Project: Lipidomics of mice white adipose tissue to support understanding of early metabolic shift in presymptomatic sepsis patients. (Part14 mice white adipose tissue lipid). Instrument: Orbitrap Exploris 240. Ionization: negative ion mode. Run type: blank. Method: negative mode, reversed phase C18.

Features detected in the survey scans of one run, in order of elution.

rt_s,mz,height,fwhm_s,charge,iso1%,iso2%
138,954.233,3.2e4,50,-,-,-
138,662.998,2.8e4,10,-,-,-
138,331.979,2.7e4,25,-,-,-
139,238.858,2.4e4,19,-,-,-
139,216.780,2.8e4,21,-,-,-
140,586.981,3.1e4,9,-,-,-
140,327.921,2.6e4,4,-,-,-
141,598.007,5.0e4,9,-,-,-
141,774.040,5.0e4,6,1,52,53
141,597.011,3.2e4,26,-,-,-
141,589.977,3.1e4,8,-,-,-
141,588.979,3.0e4,7,-,-,-
141,223.847,2.5e4,6,-,-,-
141,644.788,2.9e4,35,-,-,-
141,755.115,2.7e4,3,-,-,-
141,603.810,2.6e4,36,-,-,-
141,385.892,2.3e4,18,-,-,-
142,579.084,2.9e4,24,-,-,-
143,625.984,5.1e4,7,-,-,-
143,336.931,2.4e4,11,-,-,-
143,727.119,2.4e4,25,-,-,-
143,615.955,4.3e4,7,1,50,-
143,508.122,3.3e4,14,-,-,-
143,222.811,2.5e4,25,-,-,-
143,618.953,2.3e4,5,-,-,-
144,306.919,2.4e4,9,-,-,-
144,344.885,2.4e4,10,-,-,-
145,627.982,2.8e4,5,-,-,-
145,566.773,2.5e4,4,-,-,-
145,617.953,4.8e4,6,-,-,-
145,1025.253,3.1e4,60,-,-,-
145,326.904,2.7e4,38,-,-,-
146,324.882,3.0e4,6,-,-,-
146,746.045,2.4e4,11,-,-,-
147,389.891,2.5e4,19,-,-,-
147,1026.255,2.9e4,9,-,-,-
148,276.896,2.7e4,27,-,-,-
148,384.875,2.6e4,9,-,-,-
149,508.817,3.3e4,33,-,-,-
149,680.757,2.9e4,44,-,-,-
149,644.850,2.7e4,13,-,-,-
149,368.889,2.4e4,23,-,-,-
151,588.979,2.3e4,5,-,-,-
151,306.909,2.4e4,5,-,-,-
152,443.831,2.8e4,18,-,-,-
152,278.828,2.7e4,49,-,-,-
152,213.870,2.5e4,9,-,-,-
152,280.826,2.4e4,7,-,-,-
152,746.138,2.3e4,6,-,-,-
153,662.997,2.6e4,9,-,-,-
154,220.986,2.8e4,29,-,-,-
154,307.856,4.1e4,32,-,-,-
154,671.029,2.7e4,24,-,-,-
155,384.161,2.8e4,7,-,-,-
155,703.747,2.6e4,18,-,-,-
155,373.953,2.4e4,7,-,-,-
156,390.873,3.8e4,54,-,-,-
156,458.861,3.0e4,19,-,-,-
156,732.177,2.9e4,74,-,-,-
157,521.845,3.0e4,24,-,-,-
157,722.795,2.9e4,15,-,-,-
157,281.950,2.7e4,33,-,-,-
158,505.802,4.9e4,113,-,-,-
158,965.196,2.7e4,6,-,-,-
158,223.848,2.7e4,19,-,-,-
158,306.919,2.5e4,10,-,-,-
160,274.960,5.8e4,15,-,-,-
160,256.941,5.7e4,3,-,-,-
160,204.980,5.3e4,5,-,-,-
160,246.965,4.8e4,9,-,-,-
160,213.873,4.3e4,7,-,-,-
160,237.953,3.7e4,5,-,-,-
160,331.979,3.4e4,11,-,-,-
160,275.879,2.7e4,20,-,-,-
160,232.859,2.6e4,23,-,-,-
160,606.038,2.6e4,15,-,-,-
160,381.858,2.5e4,15,-,-,-
160,429.877,2.3e4,5,-,-,-
160,203.060,2.3e4,4,-,-,-
161,371.840,2.7e4,33,-,-,-
162,523.989,2.4e4,13,-,-,-
162,1026.253,2.4e4,11,-,-,-
163,223.899,4.2e4,13,-,-,-
164,238.858,2.7e4,50,-,-,-
164,566.774,2.7e4,12,-,-,-
164,393.171,2.3e4,7,-,-,-
164,227.795,2.8e4,21,-,-,-
165,628.807,3.6e4,17,-,-,-
165,748.744,3.5e4,15,-,-,-
165,212.882,2.9e4,51,-,-,-
166,298.157,2.7e4,5,-,-,-
166,452.844,2.5e4,39,-,-,-
166,305.900,2.3e4,5,-,-,-
166,361.889,2.6e4,13,-,-,-
166,644.850,2.4e4,12,-,-,-
166,324.942,2.4e4,7,-,-,-
167,749.744,2.7e4,7,-,-,-
167,634.760,2.5e4,6,-,-,-
167,221.850,2.4e4,6,-,-,-
168,381.280,3.6e4,5,-,-,-
168,745.048,2.6e4,21,-,-,-
168,637.763,2.6e4,13,-,-,-
168,276.896,2.7e4,12,-,-,-
169,359.871,3.8e4,11,-,-,-
170,644.786,3.4e4,25,-,-,-
170,371.840,2.6e4,7,-,-,-
170,212.929,3.1e4,30,-,-,-
170,410.898,2.8e4,21,-,-,-
170,201.822,2.5e4,15,-,-,-
171,213.872,2.9e4,28,-,-,-
173,204.980,2.5e4,12,-,-,-
174,625.803,2.9e4,24,-,-,-
174,384.875,2.7e4,7,-,-,-
174,770.996,5.8e4,4,-,-,-
174,812.033,4.2e4,5,-,-,-
174,742.052,4.1e4,3,-,-,-
174,759.023,2.6e4,5,-,-,-
175,732.023,4.1e4,4,-,-,-
175,796.028,3.4e4,3,-,-,-
175,573.789,3.3e4,17,-,-,-
175,794.030,3.2e4,3,-,-,-
175,227.494,2.7e4,108,-,-,-
175,603.810,2.6e4,24,-,-,-
176,757.025,5.2e4,5,-,-,-
176,793.108,4.6e4,4,-,-,-
176,628.806,2.9e4,10,-,-,-
176,592.776,2.8e4,21,-,-,-
176,463.114,2.5e4,44,-,-,-
177,492.832,3.2e4,29,-,-,-
177,223.848,2.4e4,13,-,-,-
178,458.861,2.4e4,12,-,-,-
179,214.783,2.9e4,20,-,-,-
179,671.029,2.4e4,14,-,-,-
180,484.162,4.7e4,3,-,-,-
180,258.916,3.2e4,81,-,-,-
180,518.141,2.6e4,4,-,-,-
180,224.804,2.3e4,5,-,-,-
180,508.122,3.1e4,39,-,-,-
181,506.133,3.1e4,67,-,-,-
181,281.950,2.7e4,6,-,-,-
181,648.790,2.4e4,7,-,-,-
182,428.100,5.1e4,5,-,-,-
182,355.158,3.8e4,4,-,-,-
182,476.085,3.7e4,5,-,-,-
182,201.849,2.9e4,20,-,-,-
182,414.079,2.8e4,4,-,-,-
182,374.132,3.0e4,4,-,-,-
182,467.190,3.0e4,9,-,-,-
182,276.896,2.6e4,11,-,-,-
184,298.156,2.9e4,41,-,-,-
184,222.811,2.3e4,19,-,-,-
184,306.919,2.3e4,8,-,-,-
185,241.883,2.6e4,46,-,-,-
185,336.931,2.5e4,17,-,-,-
185,256.940,2.4e4,19,-,-,-
186,490.112,2.5e4,11,-,-,-
186,597.010,2.5e4,11,-,-,-
186,535.289,2.4e4,13,-,-,-
186,234.912,2.4e4,12,-,-,-
186,566.835,2.8e4,13,-,-,-
186,722.794,2.6e4,19,-,-,-
186,309.895,2.5e4,17,-,-,-
186,224.803,2.5e4,11,-,-,-
187,513.169,3.7e4,38,-,-,-
187,666.059,2.7e4,33,-,-,-
188,541.149,4.0e4,3,-,-,-
188,495.108,3.9e4,11,-,-,-
188,543.145,3.7e4,3,-,-,-
188,546.137,3.0e4,4,-,-,-
188,634.761,2.9e4,20,-,-,-
188,486.160,4.5e4,4,-,-,-
188,544.140,3.6e4,3,-,-,-
188,516.147,3.4e4,3,-,-,-
188,480.170,2.8e4,3,-,-,-
188,354.913,2.5e4,63,-,-,-
188,545.141,2.4e4,3,-,-,-
189,291.200,3.1e4,51,-,-,-
189,247.983,3.0e4,4,-,-,-
189,566.774,2.7e4,12,-,-,-
189,521.846,2.7e4,30,-,-,-
190,309.174,3.3e4,29,-,-,-
191,801.139,3.0e4,15,-,-,-
191,281.854,2.5e4,28,-,-,-
191,353.200,2.4e4,14,-,-,-
192,631.818,3.1e4,37,-,-,-
192,635.091,3.0e4,3,-,-,-
193,395.909,2.7e4,4,-,-,-
194,674.031,5.4e4,5,1,51,84
194,665.137,3.8e4,3,-,-,-
194,671.030,2.9e4,17,-,-,-
194,515.115,2.7e4,22,-,-,-
194,748.744,2.4e4,16,-,-,-
194,224.028,5.0e4,37,-,-,-
194,293.179,3.3e4,55,-,-,-
194,686.773,2.9e4,17,-,-,-
194,458.129,2.8e4,20,-,-,-
194,608.193,2.4e4,10,-,-,-
196,445.085,3.5e4,23,-,-,-
196,652.105,3.5e4,23,1,51,-
196,340.203,4.4e4,32,-,-,-
